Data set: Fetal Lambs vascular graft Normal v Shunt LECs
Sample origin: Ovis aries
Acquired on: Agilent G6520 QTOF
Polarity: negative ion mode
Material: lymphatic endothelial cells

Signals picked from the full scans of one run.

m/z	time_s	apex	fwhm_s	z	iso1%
427.546	1244	3.5e3	7	-	-
235.012	1246	3.2e3	8	-	-
426.020	1251	2.2e4	21	1	16
587.973	1251	5.1e3	14	-	-
134.047	1251	3.2e3	20	-	-
427.526	1252	3.1e3	8	2	57
448.000	1252	3.0e3	24	-	-
346.054	1252	2.9e3	24	-	-
516.020	1252	2.7e3	19	-	-
505.987	1253	2.1e5	19	1	13
527.964	1253	3.7e4	20	1	20
406.542	1253	1.6e4	12	2	29
516.971	1253	7.6e3	15	1	29
547.943	1253	6.2e3	18	-	-
263.474	1253	2.9e3	19	-	-
543.940	1254	4.6e3	20	1	15
565.949	1254	4.2e3	19	1	26
549.946	1255	5.2e3	22	-	-
158.924	1255	3.9e3	19	-	-
408.012	1256	3.7e3	19	-	-
517.472	1257	2.7e3	15	2	79
638.029	1262	3.3e3	105	-	-
474.841	1286	5.5e3	34	-	-
194.936	1286	2.4e3	30	-	-
232.924	1287	4.6e3	101	-	-
242.966	1290	3.3e3	101	-	-
534.807	1290	2.5e3	27	-	-
235.016	1296	3.1e3	22	-	-
271.472	1297	2.4e3	21	-	-
603.965	1298	2.6e3	14	1	36
362.049	1298	2.4e3	22	-	-
463.991	1299	7.3e3	21	-	-
442.015	1300	2.2e4	20	1	15
559.933	1300	4.8e3	18	1	17
158.924	1300	4.1e3	21	-	-
521.982	1301	1.7e5	19	1	14
581.945	1301	6.8e3	17	-	-
532.967	1301	5.9e3	15	2	50
543.958	1302	3.3e4	19	1	21
565.940	1302	4.7e3	22	-	-
563.937	1302	4.0e3	16	1	20
424.004	1303	2.8e3	20	-	-
235.018	1321	2.7e3	15	-	-
414.863	1329	2.5e3	41	-	-
1030.011	1337	3.5e3	676	-	-
983.995	1347	2.7e3	333	-	-
173.957	1367	2.9e3	66	-	-
412.829	1373	2.8e3	84	-	-
194.938	1374	2.8e3	83	-	-
311.456	1384	2.6e3	14	2	24
414.865	1385	2.5e3	19	-	-
601.948	1387	4.5e3	14	-	-
765.099	1392	4.1e3	13	2	47
412.827	1393	2.4e3	5	-	-
398.861	1394	2.6e3	132	-	-
414.869	1399	2.7e3	19	-	-
235.026	1414	2.8e3	26	-	-
412.830	1414	2.6e3	21	-	-
518.849	1417	2.6e3	72	-	-
578.814	1419	2.6e3	299	-	-
414.871	1430	2.6e3	14	-	-
235.022	1433	2.4e3	8	-	-
476.839	1458	2.4e3	96	-	-
263.035	1470	7.5e3	638	-	-
235.026	1472	2.5e3	20	-	-
414.874	1490	2.7e3	9	-	-
235.027	1495	2.5e3	21	-	-
352.856	1499	3.0e3	132	-	-
194.938	1502	3.4e3	208	-	-
880.021	1509	9.1e3	792	-	-
235.032	1536	2.8e3	19	-	-
414.869	1576	3.5e3	162	-	-
235.024	1589	2.4e3	27	-	-
456.831	1592	3.8e3	294	-	-
534.807	1593	4.6e3	264	-	-
518.849	1593	3.0e3	128	-	-
396.863	1596	1.4e4	284	1	29
335.901	1596	4.3e3	197	-	-
473.845	1596	2.7e3	214	-	-
354.955	1597	5.5e3	196	-	-
173.957	1598	4.9e3	232	-	-
155.947	1598	3.8e3	218	-	-
116.962	1598	2.8e3	330	-	-
154.947	1599	3.2e4	270	-	-
395.867	1599	3.4e3	292	-	-
440.866	1599	2.8e3	308	-	-
96.970	1599	2.6e3	52	-	-
336.897	1600	1.7e4	241	1	27
474.841	1600	9.8e3	298	1	37
136.936	1600	9.0e3	265	-	-
258.920	1600	5.1e3	306	-	-
398.862	1600	3.4e3	190	-	-
412.828	1600	3.4e3	204	-	-
172.957	1601	4.0e4	281	-	-
199.000	1601	4.9e3	164	-	-
186.973	1601	2.5e3	49	-	-
370.868	1602	3.1e3	84	-	-
174.955	1603	4.0e3	280	-	-
414.874	1603	3.5e3	29	-	-
352.856	1606	3.5e3	114	1	30
156.946	1606	3.4e3	255	-	-
274.880	1607	2.5e3	51	-	-
292.891	1608	1.0e4	166	-	-
179.014	1608	4.5e3	792	-	-
310.901	1608	4.0e3	72	-	-
983.994	1608	2.5e3	101	1	25
232.924	1611	1.1e4	188	-	-
199.170	1613	3.1e3	15	-	-
225.011	1614	4.9e3	10	-	-
433.295	1615	4.6e3	37	-	-
235.181	1616	3.9e3	26	-	-
265.148	1619	3.7e4	9	1	13
439.112	1619	3.4e3	11	1	26
248.974	1620	3.1e4	21	-	-
227.201	1620	3.0e3	13	1	17
255.233	1621	1.1e4	375	1	20
311.169	1621	8.0e3	13	1	23
325.184	1623	2.9e3	22	-	-
235.024	1639	2.6e3	33	-	-
412.831	1646	2.4e3	86	-	-
235.024	1660	2.9e3	8	-	-
235.020	1665	2.8e3	6	-	-
235.024	1680	3.0e3	17	-	-
235.020	1690	2.8e3	12	-	-
983.995	1702	3.3e3	77	1	23
201.025	1704	2.7e3	86	-	-
176.045	1728	2.7e3	374	-	-
235.021	1762	2.8e3	23	-	-
235.003	1776	2.9e3	9	-	-
235.019	1811	2.7e3	31	-	-
235.002	1837	3.3e3	37	-	-
279.232	1842	5.0e3	263	-	-
235.034	1851	2.6e3	12	-	-
235.014	1898	3.5e3	19	-	-
207.068	1917	8.7e3	412	-	-
244.967	1917	2.9e3	7	-	-
235.020	1919	3.0e3	7	-	-
175.043	1926	1.8e4	422	-	-
235.002	1928	3.6e3	5	-	-
235.033	1946	2.9e3	15	-	-
120.038	1963	2.6e3	45	-	-
59.014	1971	2.8e3	140	-	-
235.003	1972	3.9e3	11	-	-
235.033	1973	3.2e3	9	-	-
157.123	1977	3.7e3	369	1	10
232.924	1979	3.0e3	13	-	-
171.138	1981	2.5e3	71	1	15
119.036	1985	3.1e4	794	-	-
141.016	1986	2.4e3	132	-	-
171.137	2000	2.6e3	33	-	-
249.012	2011	8.4e3	92	-	-
179.014	2012	3.3e3	103	-	-
235.014	2036	3.7e3	11	-	-
192.993	2036	2.6e3	44	-	-
235.007	2043	4.0e3	5	-	-
235.012	2048	3.7e3	12	-	-
244.966	2057	3.7e3	65	-	-
235.009	2068	3.9e3	7	-	-
235.012	2087	3.8e3	8	-	-
